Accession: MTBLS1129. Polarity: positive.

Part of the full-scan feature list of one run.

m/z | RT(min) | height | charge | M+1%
299.886 | 10.62 | 1.1e4 | - | -
394.749 | 10.62 | 1.1e4 | - | -
303.885 | 10.62 | 9.7e3 | - | -
335.167 | 10.62 | 9.0e3 | - | -
347.816 | 10.62 | 9.0e3 | - | -
599.497 | 10.62 | 7.0e3 | - | -
421.223 | 10.62 | 7.0e3 | - | -
471.720 | 10.62 | 4.7e3 | - | -
451.750 | 10.62 | 4.4e3 | - | -
606.552 | 10.62 | 4.4e3 | - | -
165.987 | 10.62 | 3.0e4 | - | -
247.891 | 10.62 | 2.2e4 | - | -
407.755 | 10.62 | 1.8e4 | 2 | 59
124.956 | 10.62 | 1.7e4 | - | -
167.985 | 10.62 | 8.7e3 | - | -
481.236 | 10.62 | 7.6e3 | - | -
173.928 | 10.62 | 5.8e3 | - | -
407.256 | 10.62 | 4.7e3 | - | -
135.991 | 10.62 | 4.2e3 | - | -
200.973 | 10.62 | 3.9e3 | - | -
943.397 | 10.63 | 2.4e4 | - | -
163.990 | 10.63 | 1.9e4 | - | -
945.403 | 10.63 | 1.9e4 | - | -
969.413 | 10.63 | 1.3e4 | - | -
953.438 | 10.63 | 1.2e4 | - | -
140.995 | 10.63 | 1.0e4 | - | -
941.384 | 10.63 | 8.9e3 | - | -
463.259 | 10.63 | 6.6e3 | - | -
108.960 | 10.63 | 6.2e3 | - | -
925.512 | 10.63 | 5.1e3 | - | -
132.901 | 10.63 | 3.8e3 | - | -
369.351 | 10.63 | 1.4e4 | 1 | 29
186.955 | 10.63 | 9.5e3 | - | -
237.862 | 10.63 | 6.7e3 | - | -
215.927 | 10.63 | 5.5e3 | - | -
266.935 | 10.63 | 5.2e3 | - | -
199.186 | 10.63 | 4.9e3 | - | -
189.112 | 10.63 | 4.5e3 | - | -
241.884 | 10.64 | 2.8e4 | - | -
131.928 | 10.64 | 2.7e4 | - | -
225.911 | 10.64 | 2.6e4 | - | -
90.506 | 10.64 | 2.5e4 | - | -
174.954 | 10.64 | 2.2e4 | - | -
247.167 | 10.64 | 1.8e4 | - | -
118.064 | 10.64 | 1.3e4 | - | -
133.927 | 10.64 | 1.2e4 | - | -
197.915 | 10.64 | 9.6e3 | - | -
91.504 | 10.64 | 9.6e3 | - | -
156.985 | 10.64 | 8.6e3 | - | -
149.081 | 10.64 | 6.4e3 | - | -
148.086 | 10.64 | 6.2e3 | - | -
209.936 | 10.64 | 5.2e3 | - | -
213.888 | 10.64 | 5.1e3 | - | -
111.983 | 10.64 | 1.8e4 | - | -
184.003 | 10.64 | 1.7e4 | - | -
115.963 | 10.64 | 1.6e4 | 1 | 15
278.891 | 10.64 | 1.1e4 | - | -
165.112 | 10.64 | 9.2e3 | - | -
163.097 | 10.64 | 9.0e3 | - | -
99.513 | 10.64 | 8.1e3 | - | -
101.950 | 10.64 | 5.5e3 | - | -
201.974 | 10.64 | 5.2e3 | - | -
154.004 | 10.64 | 4.3e3 | - | -
125.081 | 10.65 | 1.2e4 | - | -
472.741 | 10.65 | 3.9e3 | - | -
68.993 | 10.66 | 1.1e4 | - | -
149.955 | 10.66 | 6.6e3 | - | -
127.965 | 10.66 | 6.4e3 | - | -
280.887 | 10.66 | 4.5e3 | - | -
184.984 | 10.66 | 4.5e3 | - | -
61.008 | 10.66 | 9.8e3 | - | -
259.892 | 10.66 | 5.2e3 | - | -
209.942 | 10.66 | 4.5e3 | - | -
169.977 | 10.67 | 2.9e4 | - | -
81.520 | 10.67 | 2.9e4 | - | -
167.548 | 10.67 | 4.4e3 | - | -
136.461 | 10.67 | 4.4e3 | - | -
265.900 | 10.67 | 4.4e3 | - | -
275.888 | 10.68 | 1.6e4 | - | -
82.014 | 10.68 | 8.0e3 | - | -
189.961 | 10.68 | 5.1e3 | - | -
392.815 | 10.68 | 1.2e4 | - | -
231.904 | 10.68 | 6.0e3 | - | -
73.532 | 10.68 | 5.0e3 | - | -
112.955 | 10.69 | 2.5e4 | - | -
215.924 | 10.69 | 4.6e3 | - | -
257.975 | 10.69 | 4.1e3 | - | -
219.896 | 10.69 | 2.9e4 | - | -
247.891 | 10.69 | 1.8e4 | - | -
176.970 | 10.69 | 7.9e3 | - | -
256.951 | 10.69 | 4.8e3 | - | -
219.899 | 10.70 | 3.0e4 | - | -
167.012 | 10.70 | 2.1e4 | - | -
123.040 | 10.70 | 1.7e4 | - | -
248.900 | 10.70 | 6.4e3 | - | -
199.189 | 10.70 | 4.0e3 | - | -
237.907 | 10.70 | 6.3e3 | - | -
260.922 | 10.71 | 2.2e4 | - | -
236.939 | 10.71 | 1.0e4 | - | -
244.946 | 10.71 | 5.3e3 | - | -
297.874 | 10.71 | 9.3e3 | - | -
272.933 | 10.71 | 8.5e3 | - | -
56.966 | 10.71 | 4.5e3 | - | -
156.040 | 10.72 | 8.4e3 | - | -
273.951 | 10.72 | 6.4e3 | - | -
148.976 | 10.72 | 6.0e3 | - | -
171.992 | 10.72 | 1.6e4 | - | -
184.001 | 10.72 | 1.4e4 | - | -
89.940 | 10.72 | 4.8e3 | - | -
168.023 | 10.72 | 4.2e3 | - | -
302.926 | 10.78 | 7.9e3 | - | -
146.978 | 10.78 | 1.1e4 | - | -
218.974 | 10.84 | 1.3e4 | - | -
98.512 | 10.84 | 7.2e3 | - | -
259.892 | 10.85 | 7.3e3 | - | -
258.887 | 10.88 | 1.2e4 | - | -
248.900 | 10.88 | 5.4e3 | - | -
155.988 | 10.88 | 4.8e3 | - | -
175.535 | 10.88 | 3.9e3 | - | -
318.898 | 10.88 | 8.8e3 | - | -
218.148 | 10.89 | 5.1e3 | - | -
199.976 | 10.89 | 4.3e3 | - | -
202.997 | 10.89 | 3.7e3 | - | -
261.898 | 10.90 | 5.7e3 | - | -
255.942 | 10.91 | 1.2e4 | - | -
276.895 | 10.91 | 9.1e3 | - | -
166.469 | 10.92 | 4.4e3 | - | -
334.871 | 10.93 | 6.5e3 | - | -
234.946 | 10.94 | 7.5e3 | - | -
277.867 | 10.95 | 4.6e3 | - | -
336.908 | 10.95 | 4.1e3 | - | -
114.965 | 10.96 | 1.2e4 | - | -
323.878 | 10.96 | 5.5e3 | - | -
145.955 | 10.97 | 5.4e3 | - | -
295.880 | 10.97 | 4.0e3 | - | -
218.974 | 10.98 | 9.6e3 | - | -
129.952 | 10.98 | 6.8e3 | - | -
287.888 | 11.00 | 1.9e4 | - | -
88.952 | 11.00 | 2.5e4 | - | -
198.940 | 11.00 | 1.7e4 | - | -
77.038 | 11.00 | 1.1e4 | - | -
131.084 | 11.00 | 9.9e3 | - | -
100.111 | 11.00 | 9.2e3 | - | -
350.833 | 11.00 | 8.9e3 | - | -
200.995 | 11.01 | 1.1e4 | - | -
259.895 | 11.01 | 8.9e3 | - | -
219.899 | 11.01 | 6.3e3 | - | -
307.905 | 11.01 | 5.8e3 | - | -
248.900 | 11.01 | 4.9e3 | - | -
260.922 | 11.03 | 5.2e3 | - | -
142.080 | 11.04 | 9.4e3 | - | -
277.867 | 11.05 | 4.4e3 | - | -
72.937 | 11.05 | 3.9e3 | - | -
142.965 | 11.06 | 1.2e4 | - | -
259.892 | 11.07 | 8.7e3 | - | -
260.925 | 11.07 | 5.2e3 | - | -
248.897 | 11.07 | 4.7e3 | - | -
142.971 | 11.08 | 1.2e4 | - | -
259.895 | 11.08 | 8.7e3 | - | -
219.896 | 11.09 | 5.5e3 | - | -
97.968 | 11.11 | 2.0e4 | - | -
355.041 | 11.11 | 4.4e3 | - | -
305.900 | 11.13 | 5.3e3 | - | -
155.977 | 11.14 | 4.6e3 | - | -
218.977 | 11.18 | 6.4e3 | - | -
260.925 | 11.20 | 4.5e3 | - | -
279.910 | 11.21 | 3.9e3 | - | -
218.974 | 11.23 | 5.1e3 | - | -
260.922 | 11.24 | 4.2e3 | - | -
259.895 | 11.24 | 5.3e3 | - | -
261.898 | 11.27 | 4.6e3 | - | -
142.973 | 11.29 | 1.1e4 | - | -
231.907 | 11.31 | 3.9e3 | - | -
276.899 | 11.32 | 4.3e3 | - | -
260.925 | 11.32 | 4.2e3 | - | -
236.942 | 11.34 | 6.5e3 | - | -
257.975 | 11.35 | 3.9e3 | - | -
219.899 | 11.38 | 4.9e3 | - | -
273.951 | 11.38 | 1.2e4 | - | -
257.979 | 11.44 | 4.5e3 | - | -
219.899 | 11.44 | 4.2e3 | - | -
219.896 | 11.46 | 4.2e3 | - | -
261.898 | 11.46 | 3.8e3 | - | -
290.945 | 11.47 | 5.2e3 | - | -
257.975 | 11.47 | 4.5e3 | - | -
88.952 | 11.50 | 2.7e4 | - | -
77.038 | 11.50 | 2.1e4 | - | -
198.939 | 11.50 | 1.4e4 | - | -
188.919 | 11.50 | 1.2e4 | - | -
88.022 | 11.50 | 1.1e4 | - | -
100.112 | 11.50 | 1.1e4 | - | -
350.836 | 11.50 | 1.0e4 | - | -
231.908 | 11.50 | 1.0e4 | - | -
368.843 | 11.50 | 5.8e3 | - | -
365.837 | 11.50 | 4.2e3 | - | -
192.940 | 11.50 | 4.0e3 | - | -
255.942 | 11.51 | 9.4e3 | - | -
236.939 | 11.51 | 7.5e3 | - | -
272.933 | 11.51 | 3.9e3 | - | -
158.027 | 11.51 | 2.7e4 | - | -
257.975 | 11.51 | 4.4e3 | - | -
220.169 | 11.52 | 3.8e3 | - | -
279.907 | 11.53 | 4.0e3 | - | -
185.114 | 11.55 | 6.2e3 | - | -
257.979 | 11.55 | 4.8e3 | - | -
218.974 | 11.57 | 4.1e3 | - | -
79.018 | 11.58 | 5.1e3 | - | -
220.166 | 11.64 | 3.9e3 | - | -
231.904 | 11.65 | 4.1e3 | - | -
279.907 | 11.66 | 3.7e3 | - | -
237.074 | 11.75 | 4.3e3 | - | -
231.907 | 11.75 | 4.2e3 | - | -
272.933 | 11.78 | 4.0e3 | - | -
257.975 | 11.79 | 5.1e3 | - | -
273.951 | 11.83 | 1.2e4 | - | -
255.942 | 11.84 | 7.9e3 | - | -
236.936 | 11.84 | 5.4e3 | - | -
162.007 | 11.84 | 4.2e3 | - | -
156.045 | 11.85 | 5.5e3 | - | -
231.907 | 11.85 | 4.9e3 | - | -
237.074 | 11.88 | 4.5e3 | - | -
236.939 | 11.90 | 5.1e3 | - | -
165.044 | 11.93 | 5.7e3 | - | -
